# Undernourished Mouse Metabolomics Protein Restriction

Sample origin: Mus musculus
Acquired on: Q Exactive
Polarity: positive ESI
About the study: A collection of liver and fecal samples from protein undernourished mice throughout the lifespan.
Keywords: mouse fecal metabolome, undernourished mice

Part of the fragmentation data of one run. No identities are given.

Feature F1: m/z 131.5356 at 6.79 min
# m/z	I(rel)
69.071	7
79.000	2
86.098	100
88.005	45
89.117	2
97.011	19
115.966	7
116.974	2

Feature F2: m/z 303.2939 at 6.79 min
# m/z	I(rel)
55.055	49
57.071	17
67.055	47
69.071	65
71.050	12
81.071	85
83.087	67
95.087	100
97.103	64
109.103	51
111.118	27
123.119	34
137.134	20
267.272	14

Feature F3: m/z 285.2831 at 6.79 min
# m/z	I(rel)
55.055	51
57.071	17
67.055	62
69.071	64
71.087	9
81.071	88
83.087	52
95.087	100
97.103	63
109.103	55
111.118	23
123.119	24
137.134	13
267.272	9

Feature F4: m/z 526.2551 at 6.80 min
# m/z	I(rel)
81.071	14
93.071	9
95.087	12
107.087	9
119.087	6
123.118	9
126.024	13
149.098	9
151.078	11
154.065	13
169.088	8
182.060	6
197.084	100
237.115	6

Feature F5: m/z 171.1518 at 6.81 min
# m/z	I(rel)
55.055	20
72.045	100
83.087	23
89.072	84
100.114	3
110.902	3
171.152	86

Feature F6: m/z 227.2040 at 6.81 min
# m/z	I(rel)
69.071	93
81.071	29
83.087	34
85.066	21
93.072	22
95.087	100
107.087	34
109.103	95
121.103	44
123.119	38
135.119	36
149.135	42
151.150	59
191.182	60

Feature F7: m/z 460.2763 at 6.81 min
# m/z	I(rel)
69.035	5
91.056	3
107.087	13
119.087	100
129.057	2
135.082	19
281.142	4
415.217	7

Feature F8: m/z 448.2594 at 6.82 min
# m/z	I(rel)
67.055	59
79.055	61
81.071	46
91.056	100
93.071	57
95.087	31
105.071	58
117.072	55
119.087	44
122.029	93
129.072	41
131.088	50
133.067	72
143.088	32

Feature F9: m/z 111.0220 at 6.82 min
# m/z	I(rel)
56.051	2
65.025	2
68.050	3
70.066	25
71.084	3
79.000	5
83.061	4
88.006	100
97.011	54
98.009	4

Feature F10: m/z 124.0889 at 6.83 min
# m/z	I(rel)
81.046	6
83.062	11
96.046	10
112.041	8
124.089	100

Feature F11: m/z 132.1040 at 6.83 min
# m/z	I(rel)
69.071	7
86.098	100
88.005	31
89.003	16
97.011	15
98.009	9
115.966	6
117.961	3
132.104	3

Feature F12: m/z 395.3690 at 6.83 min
# m/z	I(rel)
55.055	6
69.071	5
81.071	6
83.087	5
93.071	4
95.087	5
107.087	4
121.103	4
124.114	4
180.177	7
197.204	60
198.188	12
377.358	18
395.368	100

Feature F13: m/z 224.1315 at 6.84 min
# m/z	I(rel)
58.066	17
60.082	8
79.055	25
91.056	19
93.071	78
95.051	5
97.970	6
113.965	21
119.051	7
121.067	26
141.961	10
159.971	9
165.057	39
224.131	100

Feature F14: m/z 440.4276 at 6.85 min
# m/z	I(rel)
55.055	5
69.071	4
81.071	4
83.087	5
93.071	3
95.087	4
107.087	3
121.103	3
124.114	3
180.177	7
197.204	54
198.188	7
377.358	20
395.369	100

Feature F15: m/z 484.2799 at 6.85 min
# m/z	I(rel)
69.071	5
81.071	4
95.087	9
123.082	9
126.024	36
151.078	100
175.114	7
189.130	4
191.109	23
205.125	5
334.210	4
346.210	6
359.262	11
484.278	4

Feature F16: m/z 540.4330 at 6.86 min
# m/z	I(rel)
69.071	21
81.071	21
93.071	12
95.087	28
107.087	14
109.103	31
119.088	13
149.098	67
165.093	100
205.125	19
390.128	13
423.331	26
441.343	50
459.351	24

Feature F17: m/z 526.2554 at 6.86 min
# m/z	I(rel)
67.055	7
81.071	18
93.071	8
95.087	16
107.087	7
109.103	7
123.119	8
126.024	16
149.098	19
151.077	16
154.065	14
182.060	7
197.084	100
341.310	9

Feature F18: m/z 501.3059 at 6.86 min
# m/z	I(rel)
67.055	5
69.071	4
81.071	7
95.087	10
123.082	7
126.024	36
151.078	100
175.115	11
191.110	18
341.252	4
346.208	8
359.262	12
466.266	11
484.280	11

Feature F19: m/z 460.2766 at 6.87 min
# m/z	I(rel)
69.035	4
81.071	5
91.056	4
95.087	5
107.087	18
109.103	3
111.045	3
119.087	100
121.103	3
135.082	19
149.098	11
165.093	12
281.144	4
415.216	5

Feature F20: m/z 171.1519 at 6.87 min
# m/z	I(rel)
55.055	18
72.045	100
83.087	19
89.072	95
109.996	4
171.152	96

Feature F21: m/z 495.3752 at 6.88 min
# m/z	I(rel)
67.055	10
69.071	15
81.071	22
93.071	10
95.087	26
107.087	8
109.103	17
121.103	8
123.119	9
149.098	12
165.094	100
203.109	10
205.126	11
441.342	12

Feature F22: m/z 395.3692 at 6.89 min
# m/z	I(rel)
55.055	6
67.055	4
69.071	5
81.071	5
83.087	5
93.071	4
95.087	5
107.087	4
124.114	4
180.177	7
197.204	58
198.188	11
377.357	18
395.369	100

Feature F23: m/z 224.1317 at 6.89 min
# m/z	I(rel)
58.066	14
60.082	7
79.055	20
91.056	16
93.071	66
97.970	6
113.965	24
119.051	8
121.067	23
141.961	8
155.977	6
159.972	11
165.057	34
224.131	100

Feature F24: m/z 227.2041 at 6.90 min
# m/z	I(rel)
55.055	25
69.071	80
81.071	40
83.087	34
93.071	26
95.087	100
107.087	31
109.103	89
121.103	54
123.119	35
135.119	41
149.135	36
151.150	66
191.182	59

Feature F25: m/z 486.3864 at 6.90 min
# m/z	I(rel)
67.055	15
69.071	14
81.071	41
95.087	42
109.103	19
123.119	14
126.024	18
128.020	22
151.078	100
152.081	28
191.109	17
314.282	15
387.294	30
405.305	24

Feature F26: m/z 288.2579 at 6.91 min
# m/z	I(rel)
51.963	2
57.071	9
58.066	9
70.066	23
71.050	8
71.087	7
88.077	90
95.087	6
106.088	100
215.866	4
227.204	7
270.247	27
288.257	26

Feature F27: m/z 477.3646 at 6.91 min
# m/z	I(rel)
67.055	7
69.071	16
81.071	24
93.071	16
95.087	20
107.087	13
109.103	14
121.103	8
135.119	10
137.098	9
149.098	19
165.093	100
205.125	15
441.343	11

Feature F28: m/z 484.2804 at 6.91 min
# m/z	I(rel)
69.071	4
81.071	4
95.087	9
123.082	9
126.024	37
151.078	100
175.114	7
191.110	21
334.210	5
341.252	4
346.210	7
359.263	12
466.267	6
484.278	5

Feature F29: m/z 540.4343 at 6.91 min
# m/z	I(rel)
67.055	11
69.071	13
81.071	22
93.071	12
95.087	17
109.103	21
119.087	10
121.103	9
149.099	32
165.094	100
205.126	18
423.332	18
441.343	41
459.355	11

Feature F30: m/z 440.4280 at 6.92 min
# m/z	I(rel)
55.055	4
69.071	4
81.071	4
83.087	6
93.071	4
95.087	6
107.087	4
121.103	4
163.150	3
180.178	5
197.204	59
198.188	10
377.358	21
395.369	100

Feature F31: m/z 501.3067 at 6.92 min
# m/z	I(rel)
81.071	6
95.087	15
109.103	6
123.083	6
126.024	47
151.078	100
175.114	14
177.094	5
191.110	24
205.124	6
346.209	12
359.263	12
466.270	12
484.283	18

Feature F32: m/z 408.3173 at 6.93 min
# m/z	I(rel)
81.071	12
95.087	10
105.071	11
107.087	11
119.087	11
133.103	12
145.103	10
159.119	12
213.167	11
319.246	11
337.257	36
355.268	100
373.278	48
408.316	20

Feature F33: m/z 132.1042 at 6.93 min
# m/z	I(rel)
69.071	7
86.098	100
88.005	31
89.003	19
97.011	13
98.009	8
115.966	6
117.961	4
132.104	3

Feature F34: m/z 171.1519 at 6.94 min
# m/z	I(rel)
55.055	24
72.045	98
83.087	28
89.072	96
89.122	3
89.908	4
97.102	4
100.114	7
105.972	3
171.152	100

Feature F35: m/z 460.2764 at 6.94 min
# m/z	I(rel)
67.055	6
69.035	6
81.071	12
91.055	5
93.072	5
95.087	7
107.087	15
109.103	7
119.087	100
135.083	20
149.098	23
165.093	19
166.096	6
415.216	6

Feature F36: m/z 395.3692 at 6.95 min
# m/z	I(rel)
55.055	6
69.071	5
79.055	4
81.071	6
83.087	5
93.071	5
95.087	5
97.103	3
107.087	4
180.177	8
197.204	57
198.188	10
377.357	18
395.368	100

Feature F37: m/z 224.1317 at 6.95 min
# m/z	I(rel)
58.066	13
60.082	9
79.055	24
91.055	18
93.071	69
97.970	4
113.965	20
119.051	8
121.067	24
131.976	6
141.961	11
159.972	13
165.057	44
224.131	100

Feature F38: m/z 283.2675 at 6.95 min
# m/z	I(rel)
55.055	45
67.055	53
69.071	100
71.087	76
79.055	25
81.071	63
83.087	40
93.071	45
95.087	77
97.066	25
99.082	73
109.103	40
135.119	34
283.267	63

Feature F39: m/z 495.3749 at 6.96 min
# m/z	I(rel)
67.055	8
69.071	12
81.071	23
93.071	13
95.087	18
107.087	7
109.103	17
123.119	8
137.098	10
149.098	10
165.093	100
203.109	9
205.125	18
441.342	15

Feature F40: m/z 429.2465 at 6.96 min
# m/z	I(rel)
55.055	6
69.071	7
81.071	6
84.082	6
93.071	5
95.087	9
133.066	11
133.103	9
149.098	10
151.078	62
165.093	13
191.110	13
205.126	8
429.246	100

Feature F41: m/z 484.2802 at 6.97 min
# m/z	I(rel)
67.055	4
69.071	5
81.071	5
95.087	10
123.082	9
126.024	37
151.078	100
175.114	8
177.094	4
191.109	25
346.209	7
359.263	9
466.268	6
484.276	4

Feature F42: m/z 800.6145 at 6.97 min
# m/z	I(rel)
81.071	5
107.087	6
119.088	6
121.103	6
145.104	6
147.119	5
159.119	6
213.166	5
319.248	8
337.256	23
355.268	56
357.284	13
373.278	44
408.316	100

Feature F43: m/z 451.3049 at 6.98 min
# m/z	I(rel)
58.996	18
67.055	19
69.071	32
76.023	96
79.055	16
81.071	100
93.071	29
95.087	53
107.087	26
109.103	24
116.018	34
121.103	26
162.024	65
179.051	91

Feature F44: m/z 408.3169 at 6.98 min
# m/z	I(rel)
81.071	9
107.087	10
119.087	9
121.103	8
145.103	8
147.119	7
157.103	7
159.119	8
213.167	10
319.247	7
337.257	42
355.268	100
373.278	55
408.315	16

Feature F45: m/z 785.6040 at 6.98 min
# m/z	I(rel)
81.071	13
93.071	9
95.087	13
105.071	6
107.087	11
109.103	8
119.087	8
121.103	9
133.103	7
135.119	12
149.135	6
215.182	8
339.273	11
357.283	100

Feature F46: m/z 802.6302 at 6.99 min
# m/z	I(rel)
81.071	8
93.071	5
95.087	8
107.087	7
109.103	7
121.103	7
135.119	7
147.119	6
161.135	5
215.182	6
339.272	9
357.283	100
375.294	15
410.331	13

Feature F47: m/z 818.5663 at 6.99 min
# m/z	I(rel)
57.071	18
62.061	25
71.087	11
81.071	5
85.102	6
95.087	7
109.103	5
155.013	6
229.219	5
254.253	7
285.246	100
365.215	6
408.256	40
426.268	67

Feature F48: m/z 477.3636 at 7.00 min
# m/z	I(rel)
67.055	8
69.071	13
81.071	20
93.071	11
95.087	20
107.087	11
109.103	18
119.088	8
121.103	10
149.098	16
165.093	100
205.125	12
441.285	8
441.341	12

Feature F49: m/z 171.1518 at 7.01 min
# m/z	I(rel)
55.033	3
55.055	14
72.045	100
83.087	29
89.072	79
100.114	5
171.152	88

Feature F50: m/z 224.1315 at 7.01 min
# m/z	I(rel)
58.066	12
60.082	8
72.938	6
79.055	22
91.056	17
93.071	69
97.970	8
113.965	24
119.051	9
121.067	22
141.961	10
159.972	10
165.057	38
224.131	100

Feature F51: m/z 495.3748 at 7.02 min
# m/z	I(rel)
55.055	8
69.071	18
81.071	30
89.025	9
93.071	8
95.087	20
107.087	12
109.103	17
123.118	11
149.098	11
165.093	100
177.094	8
205.125	17
441.342	20

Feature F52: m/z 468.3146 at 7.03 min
# m/z	I(rel)
57.071	4
60.082	15
71.074	6
81.071	5
86.098	44
95.087	6
104.108	100
125.002	22
145.103	5
184.076	91
397.315	9
415.327	12
450.305	10
468.315	41

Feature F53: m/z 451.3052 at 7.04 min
# m/z	I(rel)
67.055	16
69.071	27
76.023	81
81.071	100
93.071	23
95.087	54
107.087	19
109.103	28
116.018	24
121.103	22
149.135	17
162.025	62
177.094	19
179.051	89

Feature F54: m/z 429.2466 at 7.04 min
# m/z	I(rel)
69.071	6
81.071	7
95.087	14
107.087	7
123.082	6
133.067	7
133.103	10
135.082	11
149.098	12
151.078	57
165.093	20
191.109	18
205.125	6
429.245	100

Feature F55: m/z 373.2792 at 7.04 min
# m/z	I(rel)
79.055	5
81.071	6
91.055	5
93.071	9
95.087	8
105.071	6
107.087	7
119.087	6
121.103	12
149.098	100
189.130	12
337.258	9
355.268	25
373.279	14

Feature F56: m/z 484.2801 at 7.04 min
# m/z	I(rel)
55.055	5
67.055	5
69.071	7
81.071	5
95.087	12
123.082	11
126.024	36
151.078	100
175.114	9
186.095	9
191.109	23
346.209	8
359.264	11
466.267	6

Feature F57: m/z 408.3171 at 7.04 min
# m/z	I(rel)
81.071	10
93.071	10
95.087	9
105.071	9
107.087	11
119.087	11
133.103	9
149.098	10
159.119	12
213.167	10
337.257	33
355.268	100
373.278	52
408.316	17

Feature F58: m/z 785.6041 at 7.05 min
# m/z	I(rel)
81.071	15
93.071	9
95.087	14
107.087	12
109.103	9
119.087	8
121.103	9
133.103	9
135.119	11
147.119	8
161.135	8
215.182	8
339.273	13
357.283	100

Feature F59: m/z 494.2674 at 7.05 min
# m/z	I(rel)
57.071	24
67.055	21
68.998	25
71.014	29
81.071	20
83.087	20
89.025	100
95.087	30
135.031	28
184.076	48
237.188	39
297.210	83
413.223	50
441.342	20

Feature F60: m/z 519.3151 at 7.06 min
# m/z	I(rel)
56.051	12
67.055	10
79.055	9
81.071	14
82.066	18
86.098	10
95.087	14
104.109	19
184.076	23
252.272	27
264.272	100
282.283	9
471.297	18
501.309	13
